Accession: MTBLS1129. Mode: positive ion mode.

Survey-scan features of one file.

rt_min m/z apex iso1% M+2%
0.34 216.014 7.7e4 - -
0.34 213.075 4.4e4 - -
0.34 212.852 3.4e4 - -
0.34 196.877 3.2e4 - -
0.35 296.069 4.5e5 6 5
0.35 201.933 3.3e4 - -
0.35 175.119 2.0e6 6 -
0.35 104.107 1.5e6 4 -
0.35 222.031 1.1e5 - -
0.35 156.076 1.0e5 - -
0.35 158.092 8.7e4 - -
0.35 110.071 7.8e4 5 -
0.35 175.357 3.9e4 - -
0.35 206.054 3.7e4 - -
0.36 258.113 1.6e6 7 -
0.36 184.074 1.2e6 4 1
0.36 291.133 4.5e5 - -
0.36 241.032 4.2e4 7 9
0.36 162.113 6.9e5 5 -
0.36 130.050 4.4e5 4 -
0.36 159.076 1.8e5 6 -
0.36 148.060 1.3e5 5 -
0.36 84.044 5.0e4 4 -
0.37 118.086 1.3e5 4 -
0.37 98.983 9.0e4 - -
0.37 132.077 1.8e6 4 -
0.37 203.150 1.5e6 7 -
0.37 274.093 3.6e4 - -
0.38 287.246 1.7e5 10 -
0.38 90.053 8.7e4 2 -
0.38 348.072 4.9e4 10 -
0.38 146.117 4.1e4 - -
0.38 332.097 4.0e4 - -
0.38 116.071 2.5e5 4 -
0.38 244.082 4.5e4 - -
0.39 403.086 7.5e4 11 7
0.39 144.102 4.2e4 - -
0.39 134.116 3.6e4 6 -
0.40 160.134 1.2e5 8 -
0.40 371.059 1.1e5 11 -
0.40 282.122 6.2e4 - -
0.41 204.123 4.5e5 7 -
0.41 247.141 4.1e4 - -
0.44 177.957 1.0e5 2 -
0.52 84.959 9.4e5 - -
0.52 186.924 2.2e5 - -
0.52 279.096 6.6e4 - -
0.52 316.055 3.6e4 - -
0.52 97.990 3.6e4 - -
0.54 196.987 4.9e4 - -
0.54 268.060 3.2e4 - -
0.54 113.035 4.0e5 - -
0.54 241.013 8.8e4 - -
0.54 267.059 3.7e4 - -
0.55 262.126 6.2e4 10 -
0.55 124.038 4.6e4 6 -
0.56 169.035 1.4e5 - -
0.56 174.992 1.2e5 - -
0.56 201.007 3.5e4 - -
0.56 237.027 3.3e4 - -
0.56 204.123 4.4e5 7 -
0.57 134.118 4.6e4 - -
0.57 423.146 3.4e4 13 4
0.57 123.056 7.9e5 4 -
0.57 150.059 1.5e5 5 -
0.58 133.033 3.7e5 - -
0.59 324.043 4.2e4 - -
0.59 265.023 3.2e4 - -
0.60 159.027 1.7e5 5 -
0.60 137.048 3.9e6 - -
0.60 138.047 3.9e5 - -
0.60 220.999 1.5e5 7 -
0.60 119.035 1.3e5 - -
0.60 137.318 1.2e5 - -
0.60 247.141 5.7e4 19 -
0.60 110.034 4.4e4 - -
0.60 357.037 3.3e4 19 -
0.63 166.073 3.8e4 - -
0.64 212.009 5.3e4 14 -
0.65 215.017 8.9e4 7 -
0.65 423.011 1.6e5 - -
0.67 282.119 2.8e5 10 1
0.67 150.077 8.1e4 6 -
0.67 383.014 5.9e4 11 2
0.68 153.041 2.1e6 - -
0.68 136.014 1.1e5 - -
0.68 154.041 8.5e4 7 -
0.68 110.034 6.5e4 - -
0.68 348.071 6.2e4 10 -
0.68 130.050 5.7e4 - -
0.70 236.995 7.7e4 - -
0.76 202.180 7.4e4 11 -
0.79 206.048 1.1e5 7 4
0.84 329.027 5.6e4 - -
0.85 267.059 1.5e5 8 -
0.86 165.055 6.8e5 7 1
0.86 182.081 5.7e5 8 1
0.86 147.044 3.0e5 7 1
0.86 266.033 6.7e4 - -
0.86 401.102 3.8e4 16 -
0.86 204.063 3.5e4 9 -
0.86 136.076 1.1e6 5 -
0.86 123.044 4.3e5 5 -
0.86 119.048 3.9e5 6 -
0.86 91.054 1.1e5 6 -
0.86 95.049 9.7e4 5 -
0.88 396.061 3.4e4 13 -
0.89 137.045 3.6e4 6 -
0.92 86.096 5.9e4 6 -
0.92 132.102 5.9e4 - -
0.96 143.995 7.9e4 3 -
0.99 132.102 1.3e5 6 -
0.99 216.056 1.0e5 - -
0.99 432.238 1.0e5 16 2
0.99 301.143 7.4e4 10 -
0.99 347.149 4.8e4 17 3
0.99 319.154 4.2e4 - -
0.99 470.185 3.9e4 16 -
1.00 86.096 6.9e4 5 -
1.02 214.919 1.0e6 4 -
1.02 84.959 9.7e5 - -
1.02 344.879 2.0e5 - -
1.02 298.044 1.0e5 - -
1.18 276.143 5.0e4 13 -
1.48 152.056 3.5e4 6 -
1.49 137.046 2.3e5 5 -
1.49 291.070 2.2e5 9 -
1.49 307.045 8.2e4 10 7
1.52 214.919 9.1e5 - -
1.52 84.959 8.7e5 1 -
1.52 186.924 1.9e5 - -
1.52 344.879 1.7e5 - -
1.52 238.886 9.7e4 - -
1.52 298.044 9.5e4 13 -
1.52 232.929 8.9e4 - -
1.52 279.095 5.1e4 - -
1.53 214.089 7.0e4 - -
1.75 143.996 1.2e5 3 -
1.83 192.066 9.8e4 9 -
1.83 209.093 5.2e4 10 -
1.84 146.060 5.2e4 8 -
1.86 125.987 1.4e5 - -
1.88 153.041 6.8e4 6 -
1.90 166.086 6.5e5 - -
1.90 120.084 3.6e6 15 -
1.90 103.055 1.1e6 6 -
1.90 369.110 1.5e5 15 2
1.90 118.065 1.4e5 - -
1.90 250.038 9.7e4 10 -
1.90 120.336 8.7e4 - -
1.90 102.046 7.2e4 - -
1.90 572.138 6.7e4 24 -
1.90 149.060 5.2e4 10 -
1.90 91.054 5.1e4 8 -
1.90 119.071 4.9e4 - -
1.90 534.191 3.6e4 - -
1.90 120.879 3.5e4 - -
1.91 95.050 1.3e5 5 -
1.91 167.089 4.8e4 7 -
1.92 153.041 4.1e4 - -
1.92 307.064 3.4e4 - -
1.93 367.150 3.7e4 19 -
1.94 320.096 4.6e5 9 1
1.94 617.203 1.2e5 20 3
1.94 336.071 6.2e4 13 7
1.97 488.235 9.6e4 17 5
1.97 342.165 3.8e4 14 4
1.98 305.086 6.5e4 11 -
1.98 310.129 4.8e4 14 -
1.98 643.241 1.1e5 20 5
1.99 166.075 1.0e5 - -
2.00 320.096 1.0e5 - -
2.01 481.190 8.7e4 14 4
2.01 364.877 8.4e4 56 -
2.02 214.919 1.1e6 4 -
2.02 84.960 9.5e5 - -
2.02 186.924 2.1e5 - -
2.02 232.929 1.1e5 - -
2.02 241.981 3.8e4 - -
2.04 326.146 4.3e4 12 -
2.04 194.104 3.5e4 - -
2.04 143.997 7.8e4 - -
2.10 172.073 2.0e5 6 -
2.10 128.045 4.4e4 - -
2.11 217.104 1.4e5 - -
2.11 239.085 8.2e4 - -
2.11 261.067 7.5e4 - -
2.11 220.117 6.9e4 9 -
2.12 230.141 1.0e5 11 -
2.13 279.157 5.5e4 - -
2.13 334.112 1.6e5 11 1
2.13 180.087 7.2e4 7 -
2.13 350.085 3.5e4 14 7
2.14 384.116 6.7e4 14 -
2.15 247.128 5.1e4 9 -
2.22 232.154 7.1e4 - -
2.22 297.169 6.5e4 30 -
2.23 365.213 4.9e4 36 -
2.23 417.244 3.6e4 16 -
2.24 302.195 3.2e4 - -
2.26 391.229 3.4e4 63 -
2.30 261.130 9.6e4 8 -
2.33 188.072 3.0e6 16 1
2.33 146.060 7.8e5 7 -
2.33 144.081 4.4e5 7 -
2.33 118.066 4.2e5 6 -
2.33 170.060 1.6e5 9 -
2.33 205.097 1.6e5 10 -
2.33 159.092 1.1e5 - -
2.33 143.074 9.7e4 - -
2.33 188.320 8.6e4 - -
2.33 115.055 8.3e4 10 82
2.33 132.081 7.9e4 10 -
2.33 485.355 5.3e4 27 -
2.33 227.078 5.2e4 12 -
2.33 142.065 4.7e4 - -
2.33 447.132 4.4e4 21 -
2.34 289.049 4.9e4 16 -
2.34 130.064 4.1e4 - -
2.39 143.998 6.3e4 4 -
2.41 261.143 7.6e4 11 -
2.44 305.158 1.1e5 10 1
2.44 283.175 3.2e4 12 -
2.45 155.155 4.4e4 10 -
2.52 214.919 1.1e6 4 -
2.52 84.960 9.3e5 - -
2.52 344.879 2.0e5 - -
2.52 232.929 1.1e5 - -
2.52 298.045 6.9e4 - -
2.53 510.584 6.2e4 72 -
2.56 349.184 1.7e5 11 1
2.56 327.201 7.3e4 12 -
2.56 344.227 4.9e4 12 -
2.60 828.091 1.3e5 4 -
2.60 828.421 8.8e4 - -
2.60 621.195 3.8e4 58 -
2.60 679.067 3.3e4 - -
2.61 709.937 2.0e5 2 -
2.61 710.078 1.9e5 - -
2.61 710.220 1.4e5 - -
2.61 709.795 1.4e5 5 -
2.61 827.923 8.7e4 149 -
2.61 710.362 8.2e4 - -
2.61 621.449 5.0e4 - -
2.61 621.319 5.0e4 - -
2.61 709.652 4.4e4 36 -
2.61 710.504 4.3e4 - -
2.61 621.573 4.0e4 - -
2.62 316.212 2.5e5 13 2
2.66 393.208 1.9e5 11 -
2.66 388.253 1.2e5 14 -
2.66 371.228 6.2e4 14 -
2.75 432.279 1.6e5 15 3
2.75 437.235 1.5e5 14 2
2.75 415.253 3.5e4 19 -
2.83 476.305 1.4e5 17 3
2.84 476.310 1.4e5 17 3
2.84 481.261 1.0e5 15 -
2.88 520.803 1.2e5 53 -
2.88 393.200 1.1e5 38 -
2.88 393.452 1.0e5 - -
2.88 523.933 5.2e4 95 -
2.91 520.332 9.4e4 - -
2.91 525.286 6.1e4 18 4
2.97 564.358 5.0e4 23 -
3.02 214.919 1.1e6 4 -
3.02 84.960 9.2e5 - -
3.02 344.879 1.9e5 - -
3.02 298.044 5.6e4 - -
3.06 520.271 4.8e4 82 -
3.09 336.166 3.3e4 18 -
3.11 726.339 4.8e4 79 -
3.12 470.761 1.6e5 48 -
3.13 345.128 1.7e5 15 4
3.15 239.088 3.9e4 10 -
3.15 229.142 3.3e4 12 -
3.17 182.191 1.0e6 9 -
3.21 286.227 3.3e4 37 -
3.42 387.137 1.5e5 18 5
3.52 214.919 9.3e5 - -
3.52 84.960 7.4e5 - -
3.52 298.043 4.7e4 - -
3.54 171.151 1.5e5 8 -
3.55 218.212 1.0e5 11 -
3.57 359.142 1.9e5 17 4
3.60 373.159 3.3e5 17 4
3.60 695.884 7.3e4 70 -
3.60 476.908 4.5e4 52 -
3.62 233.080 1.6e5 9 -
3.63 646.576 4.2e4 43 -
3.65 334.237 5.0e4 18 -
3.72 97.992 5.0e4 - -
3.73 595.348 1.8e5 28 5
3.78 761.913 1.2e5 3 -
3.78 914.097 1.1e5 6 -
3.78 914.297 9.7e4 3 -
3.78 761.744 8.9e4 126 -
3.78 913.895 7.9e4 18 -
3.78 762.252 6.7e4 - -
3.78 914.495 6.4e4 - -
3.78 761.585 3.4e4 61 -
3.78 914.694 3.3e4 - -
3.91 401.155 6.1e5 16 4
3.95 415.169 9.5e5 17 4
3.95 415.378 4.4e4 - -
4.01 214.919 8.8e5 4 -
4.01 84.960 7.4e5 - -
4.01 279.096 4.5e4 17 -
4.01 298.044 4.1e4 - -
4.27 246.244 1.7e5 11 -
4.27 435.167 2.5e5 17 46
4.28 187.127 2.7e5 9 4
4.28 479.143 3.7e4 18 105
4.32 261.110 7.3e4 12 -
4.35 199.183 5.5e4 11 -
4.39 261.110 1.5e5 12 -
4.51 214.919 9.1e5 4 -
4.51 84.960 8.2e5 - -
4.51 186.924 1.8e5 - -
4.51 232.929 8.5e4 - -
4.66 158.154 1.4e5 8 -
4.72 225.195 3.8e4 - -
4.74 142.976 3.8e4 - -
4.90 274.273 3.7e5 16 1
4.90 299.183 4.5e4 - -
4.92 230.246 3.8e4 15 -
4.95 290.271 1.2e5 15 2
5.01 214.919 9.6e5 4 -
5.01 84.960 8.6e5 - -
5.01 232.929 9.6e4 - -
5.01 279.094 4.5e4 15 -
5.01 298.045 3.8e4 - -
5.02 125.987 1.9e5 - -
5.06 200.238 6.8e4 13 -
5.11 491.230 9.4e4 21 51
5.11 215.158 7.6e4 11 5
5.11 535.205 3.4e4 21 106
5.12 242.285 2.3e5 13 -
5.16 214.252 4.0e4 - -
5.22 230.246 3.5e4 18 -
5.32 280.263 5.0e4 19 -
5.33 387.322 5.6e4 22 3
5.45 459.245 8.8e5 19 2
5.45 475.221 2.0e5 17 7
5.45 459.465 4.2e4 5 -
5.45 238.112 3.5e4 24 -
5.48 413.337 7.3e4 21 3
5.50 302.305 3.9e4 18 -
5.51 214.919 8.7e5 4 -
5.51 84.960 7.4e5 - -
5.51 232.929 8.1e4 - -
5.51 279.096 4.5e4 10 -
5.61 354.284 1.2e5 14 2
5.62 359.239 8.3e4 15 4
5.62 468.310 4.2e5 16 2
5.62 337.105 9.8e4 15 2
5.62 253.633 6.0e4 22 -
5.63 104.106 5.7e4 5 -
5.64 357.279 1.2e5 19 -
5.64 263.201 4.8e4 15 -
5.69 494.322 4.5e4 20 -
5.72 282.281 2.2e5 15 3
5.74 289.143 9.0e4 14 -
5.77 452.277 4.9e4 18 -
5.80 494.326 6.6e5 18 2
5.80 266.641 1.0e5 25 -
5.80 104.107 7.6e4 5 -
5.80 516.306 4.5e4 19 4
5.81 372.309 5.9e4 18 -
5.83 255.193 4.2e4 - -
5.84 299.221 1.1e5 13 3
5.91 520.339 1.0e5 22 4
5.96 482.326 2.7e5 19 3
5.96 260.638 4.0e4 28 -
5.99 568.337 7.2e4 25 -
6.00 478.294 8.9e4 18 3
6.00 502.293 4.4e4 25 -
6.01 214.919 1.0e6 4 -
6.01 84.960 8.1e5 - -
6.01 344.879 1.9e5 - -
6.01 232.929 1.0e5 - -
6.01 298.044 3.7e4 - -
6.02 520.341 1.9e6 17 2
6.02 542.323 1.7e5 22 -
6.02 544.341 1.7e5 22 -
6.02 104.107 1.1e5 4 -
6.02 520.575 6.9e4 12 -
6.02 280.150 5.9e4 17 -
6.02 604.293 4.8e4 27 6
6.02 291.646 3.4e4 27 -
6.12 424.283 5.2e4 18 4
6.13 508.341 7.1e4 21 4
6.15 454.294 8.0e4 18 2
6.15 313.275 6.3e4 17 3
6.17 279.233 7.0e4 18 -
6.17 462.298 5.3e4 21 4
6.17 496.339 2.1e6 22 3
6.17 518.322 6.1e5 19 -
6.17 267.648 3.2e5 22 -
6.17 496.567 1.1e5 17 -
